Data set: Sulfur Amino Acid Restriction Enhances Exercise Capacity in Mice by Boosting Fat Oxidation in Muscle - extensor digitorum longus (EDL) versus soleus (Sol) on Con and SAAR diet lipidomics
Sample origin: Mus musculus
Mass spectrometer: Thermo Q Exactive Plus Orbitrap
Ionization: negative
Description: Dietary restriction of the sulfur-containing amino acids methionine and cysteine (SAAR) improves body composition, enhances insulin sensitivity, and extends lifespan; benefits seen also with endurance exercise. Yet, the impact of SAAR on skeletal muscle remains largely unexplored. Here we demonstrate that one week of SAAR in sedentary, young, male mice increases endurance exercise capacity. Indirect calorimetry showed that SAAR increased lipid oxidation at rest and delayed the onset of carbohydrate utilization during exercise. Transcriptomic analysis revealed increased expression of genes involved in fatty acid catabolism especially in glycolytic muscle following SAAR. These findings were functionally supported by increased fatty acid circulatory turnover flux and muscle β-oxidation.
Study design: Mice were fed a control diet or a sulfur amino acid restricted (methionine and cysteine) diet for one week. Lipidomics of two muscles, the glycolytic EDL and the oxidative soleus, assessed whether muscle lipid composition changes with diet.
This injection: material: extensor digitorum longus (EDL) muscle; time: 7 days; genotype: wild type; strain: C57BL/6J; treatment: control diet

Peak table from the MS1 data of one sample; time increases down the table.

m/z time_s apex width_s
986.629 489 1.8e5 6
353.216 489 1.8e5 22
343.266 489 1.6e5 19
743.381 489 1.4e5 7
974.525 489 1.3e5 21
389.270 489 1.2e5 93
537.358 490 1.7e5 13
710.390 490 1.5e5 10
690.399 490 1.2e5 6
739.384 492 4.7e5 10
377.270 492 3.3e5 32
509.385 492 2.9e5 56
766.403 492 2.6e5 10
734.426 492 1.3e5 13
475.321 492 1.3e5 22
424.343 493 1.1e6 11
508.261 493 9.2e5 8
726.421 493 2.2e5 10
594.342 493 2.2e5 14
502.375 493 2.2e5 11
397.200 493 2.2e5 15
628.363 493 2.1e5 11
976.540 493 2.0e5 43
909.716 493 1.5e5 7
569.443 493 1.3e5 69
906.462 493 1.3e5 36
566.367 494 7.6e5 8
721.373 494 6.7e5 10
440.374 494 5.9e5 10
238.985 494 5.0e5 10
380.354 494 3.4e5 10
519.348 494 3.2e5 8
363.253 494 3.2e5 21
358.239 494 2.8e5 8
335.259 494 1.3e5 24
231.139 494 1.2e5 8
489.278 496 9.7e5 11
552.273 496 8.5e5 10
236.988 496 6.3e5 11
638.369 496 5.6e5 11
439.343 496 5.0e5 38
748.392 496 4.4e5 10
355.228 496 3.4e5 25
323.259 496 3.2e5 40
396.320 496 3.0e5 22
890.468 496 2.6e5 26
682.506 496 2.3e5 6
670.395 496 2.0e5 11
528.273 496 1.9e5 7
731.402 496 1.3e5 6
579.427 496 1.2e5 53
339.158 497 8.7e5 8
604.365 497 4.2e5 26
393.301 497 2.8e5 53
413.195 497 2.0e5 10
656.379 497 1.8e5 13
488.302 497 1.6e5 6
375.254 497 1.3e5 76
793.438 497 1.2e5 7
750.406 499 2.7e5 11
591.295 499 2.3e5 10
652.383 499 1.9e5 13
399.349 499 1.7e5 14
211.170 500 9.4e5 11
752.488 500 5.5e5 7
355.205 500 4.2e5 11
526.294 500 3.7e5 10
979.698 500 3.0e5 10
583.422 500 2.1e5 63
764.545 500 2.0e5 6
624.353 500 2.0e5 10
479.375 500 1.7e5 33
407.317 501 8.5e5 15
355.286 501 6.9e5 17
540.331 501 6.0e5 10
457.366 501 4.6e5 10
331.228 501 4.5e5 38
557.321 501 4.4e5 11
569.223 501 3.1e5 10
612.306 501 2.5e5 8
339.054 501 2.5e5 8
810.587 501 2.4e5 8
269.249 501 2.4e5 13
812.545 501 1.6e5 7
581.443 501 1.5e5 80
499.401 501 1.3e5 42
554.936 501 1.3e5 7
403.249 501 1.2e5 38
395.317 503 1.1e6 24
251.129 503 5.3e5 11
718.353 503 3.3e5 10
794.591 503 2.8e5 8
553.411 503 2.8e5 42
792.577 503 2.8e5 10
541.411 503 2.7e5 46
392.248 503 2.2e5 11
299.223 504 1.0e6 14
390.269 504 7.1e5 10
257.212 504 6.2e5 19
223.028 504 5.5e5 10
423.348 504 5.4e5 11
523.400 504 2.8e5 39
536.300 504 2.5e5 11
239.060 504 1.8e5 7
351.173 504 1.7e5 14
343.168 504 1.7e5 7
411.348 506 8.4e5 11
413.328 506 5.2e5 13
511.401 506 4.0e5 24
357.208 506 3.5e5 7
365.306 506 2.1e5 19
874.473 506 1.7e5 42
279.164 506 1.5e5 46
489.260 507 1.2e6 15
427.343 507 7.7e5 14
453.359 507 7.4e5 25
664.384 507 2.7e5 11
411.179 507 2.1e5 10
413.364 507 1.8e5 15
281.174 507 1.7e5 11
474.343 507 1.6e5 10
698.426 507 1.6e5 18
341.306 508 1.1e6 11
341.213 508 5.0e5 10
510.380 508 3.1e5 7
682.395 508 2.3e5 17
235.171 508 2.3e5 28
200.174 508 2.0e5 8
690.399 508 1.9e5 14
419.281 508 1.3e5 77
307.265 510 5.4e5 10
441.359 510 5.0e5 15
345.244 510 3.8e5 29
421.333 510 2.8e5 18
493.390 510 2.6e5 32
704.415 510 2.3e5 15
534.282 510 1.8e5 7
666.400 510 1.7e5 10
680.416 510 1.4e5 11
421.294 511 4.8e5 11
428.337 511 3.7e5 10
375.267 511 3.2e5 11
339.090 511 2.1e5 7
357.301 511 1.6e5 8
407.208 511 1.3e5 7
687.412 513 7.6e5 11
598.374 513 2.1e5 10
556.319 513 2.0e5 11
269.155 513 1.9e5 8
793.439 513 1.5e5 11
778.596 513 1.4e5 7
723.389 514 4.7e5 8
662.366 514 4.1e5 11
506.326 514 3.9e5 11
750.408 514 2.4e5 10
305.176 514 1.5e5 10
351.291 515 3.6e5 14
460.284 515 2.9e5 8
425.365 515 1.3e5 30
608.358 515 1.2e5 8
525.416 517 3.0e5 83
391.285 517 2.7e5 13
291.197 517 2.5e5 10
669.401 517 2.4e5 10
264.161 517 1.7e5 20
562.316 517 1.2e5 13
395.244 518 5.5e5 18
341.270 518 5.4e5 18
472.328 518 1.4e5 10
289.181 518 1.3e5 10
722.426 518 1.3e5 8
445.309 520 1.7e5 11
303.233 520 1.7e5 13
205.160 521 7.0e5 10
355.322 521 6.3e5 11
353.189 521 3.2e5 18
734.413 521 2.2e5 8
506.289 521 1.6e5 7
478.294 522 9.5e5 11
960.546 522 7.7e5 38
538.352 522 6.9e5 10
333.244 522 5.0e5 13
671.417 522 4.5e5 10
223.171 522 3.3e5 22
707.394 522 2.4e5 11
276.161 522 1.4e5 8
540.368 524 4.2e5 10
473.341 524 1.7e5 11
380.250 524 1.4e5 39
389.283 524 1.4e5 10
537.416 524 1.4e5 87
435.311 524 1.4e5 31
934.492 524 1.3e5 34
568.363 525 8.8e5 10
497.385 525 8.6e5 14
365.234 525 6.4e5 8
353.174 525 5.1e5 10
355.228 525 4.4e5 13
585.218 525 2.7e5 10
297.410 525 1.8e5 35
708.446 525 1.5e5 13
380.223 527 7.3e5 10
568.384 527 2.3e5 10
333.221 527 2.1e5 14
950.489 527 2.0e5 28
231.176 527 2.0e5 10
295.189 527 1.2e5 13
467.374 528 1.1e6 15
301.217 528 3.6e5 11
247.171 528 3.4e5 11
426.359 528 3.2e5 8
200.174 528 2.9e5 10
858.478 528 2.4e5 46
301.181 528 2.3e5 13
281.174 528 2.2e5 10
413.210 528 1.9e5 10
944.551 528 1.9e5 63
442.390 528 1.9e5 10
942.536 528 1.3e5 32
423.348 529 5.0e5 17
351.216 529 3.6e5 10
427.307 529 3.4e5 11
567.427 529 2.3e5 55
401.231 529 2.2e5 13
530.370 529 2.0e5 17
225.223 529 1.9e5 10
606.378 529 1.8e5 11
275.165 529 1.2e5 17
386.092 531 9.4e5 11
237.186 531 7.1e5 11
355.286 531 4.5e5 23
803.461 531 1.4e5 8
439.380 532 8.0e5 11
349.242 532 3.4e5 13
291.161 532 1.3e5 14
369.338 532 1.3e5 11
518.286 532 1.2e5 8
918.498 534 2.7e5 38
502.376 534 1.5e5 10
540.243 535 1.0e6 10
567.262 535 4.2e5 10
371.223 535 1.3e5 14
388.156 536 3.1e5 11
327.291 536 3.0e5 30
309.280 538 9.5e5 10
512.396 538 5.3e5 10
355.205 538 4.1e5 10
481.390 538 2.2e5 55
249.186 539 1.4e5 25
435.348 539 1.3e5 66
289.218 541 4.3e5 9
313.182 541 4.2e5 11
707.395 541 1.9e5 10
936.546 541 1.7e5 47
343.286 541 1.5e5 18
902.503 541 1.5e5 58
671.417 542 6.1e5 11
721.374 542 5.9e5 10
223.029 542 2.7e5 11
241.160 542 1.5e5 23
367.322 544 1.2e6 14
347.154 544 5.3e5 20
748.393 544 3.8e5 10
295.171 544 3.3e5 10
485.312 544 2.5e5 17
239.202 545 1.1e6 13
351.291 545 8.1e5 11
343.228 545 4.6e5 10
397.333 545 3.6e5 20
880.557 545 1.8e5 24
327.254 546 7.0e5 27
321.207 546 5.1e5 10
652.384 546 3.2e5 10
420.279 546 2.4e5 11
449.364 548 2.9e5 23
583.458 549 2.1e5 58
755.438 549 1.2e5 8
558.334 551 8.7e5 10
225.186 551 8.5e5 14
437.364 551 5.8e5 25
568.363 551 4.0e5 10
465.395 551 3.4e5 13
425.219 551 2.2e5 14
848.445 551 1.9e5 8
355.228 551 1.8e5 11
820.607 551 1.7e5 8
328.258 551 1.4e5 24
595.459 551 1.4e5 88
785.449 551 1.4e5 10
839.436 551 1.2e5 13
407.354 551 1.2e5 25
439.380 552 6.0e5 16
469.390 552 5.2e5 14
326.270 552 4.5e5 8
746.385 552 3.3e5 10
455.375 552 3.3e5 16
585.352 552 2.8e5 10
692.415 552 2.2e5 11
640.337 552 1.7e5 10
653.408 552 1.7e5 7
845.469 552 1.4e5 10
383.353 553 7.1e5 10
341.270 553 5.6e5 17
453.395 553 4.2e5 13
495.406 553 4.2e5 15
564.332 553 4.0e5 13
596.357 553 1.7e5 13
291.161 553 1.7e5 13
344.260 553 1.4e5 7
727.442 553 1.3e5 7
483.406 555 3.4e5 25
455.411 555 1.4e5 17
808.551 555 1.2e5 10
379.322 556 9.8e5 16
413.291 556 9.3e5 11
283.228 556 9.2e5 10
820.550 556 2.6e5 7
463.380 556 1.7e5 16
325.275 558 1.1e6 41
413.210 558 6.3e5 8
731.609 558 3.4e5 10
758.628 558 2.7e5 8
437.247 558 2.0e5 10
247.170 558 1.5e5 13
399.349 558 1.3e5 11
449.187 558 1.3e5 7
309.186 559 8.0e5 10
379.189 559 7.7e5 8
437.291 559 7.4e5 10
358.297 559 6.9e5 10
437.269 559 2.0e5 11
755.653 559 1.5e5 10
219.176 560 2.3e5 14
778.596 562 1.2e6 15
775.622 562 1.0e6 11
608.394 562 5.6e5 10
417.314 562 4.7e5 13
463.341 562 3.1e5 10
562.313 562 2.3e5 8
669.401 562 1.4e5 13
253.218 563 8.0e5 13
461.312 563 2.9e5 14
367.297 563 2.5e5 8
384.112 563 1.8e5 7
307.276 563 1.4e5 7
427.355 563 1.4e5 7
351.231 563 1.2e5 10
263.202 565 3.1e5 13
379.247 565 2.3e5 10
807.452 565 1.9e5 8
912.561 565 1.3e5 27
395.244 566 8.4e5 17
449.255 566 4.7e5 10
433.317 566 2.6e5 10
906.570 566 1.3e5 14
235.170 566 1.2e5 11
928.556 568 1.2e6 28
701.428 568 3.4e5 11
535.437 568 2.1e5 35
257.819 568 2.1e5 16
606.342 568 1.3e5 11
237.165 569 1.2e6 10
695.313 569 8.9e5 10
220.147 569 7.7e5 13
764.423 569 6.7e5 11
239.181 569 6.3e5 10
369.301 569 4.0e5 17
425.328 569 3.2e5 25
393.338 569 2.8e5 17
239.144 569 2.4e5 7
670.409 569 2.4e5 10
579.463 569 1.7e5 10
630.377 569 1.6e5 8
215.144 569 1.6e5 6
257.155 569 1.4e5 7
764.285 569 1.3e5 15
942.619 569 1.3e5 6
273.186 570 9.0e5 10
737.404 570 8.1e5 13
397.369 570 6.3e5 10
463.208 570 5.3e5 13
313.274 570 4.5e5 14
514.375 570 4.2e5 11
251.202 570 4.0e5 25
487.357 570 3.6e5 11
253.160 570 3.3e5 8
597.453 570 3.2e5 7
975.547 570 3.1e5 8
715.443 570 3.0e5 11
567.463 570 3.0e5 56
203.144 570 2.7e5 6
619.435 570 2.6e5 6
660.236 570 2.6e5 8
585.395 570 2.3e5 6
671.415 570 2.1e5 17
245.103 570 1.9e5 18
242.176 570 1.9e5 15
359.260 570 1.8e5 52
479.084 570 1.6e5 10
455.338 570 1.6e5 11
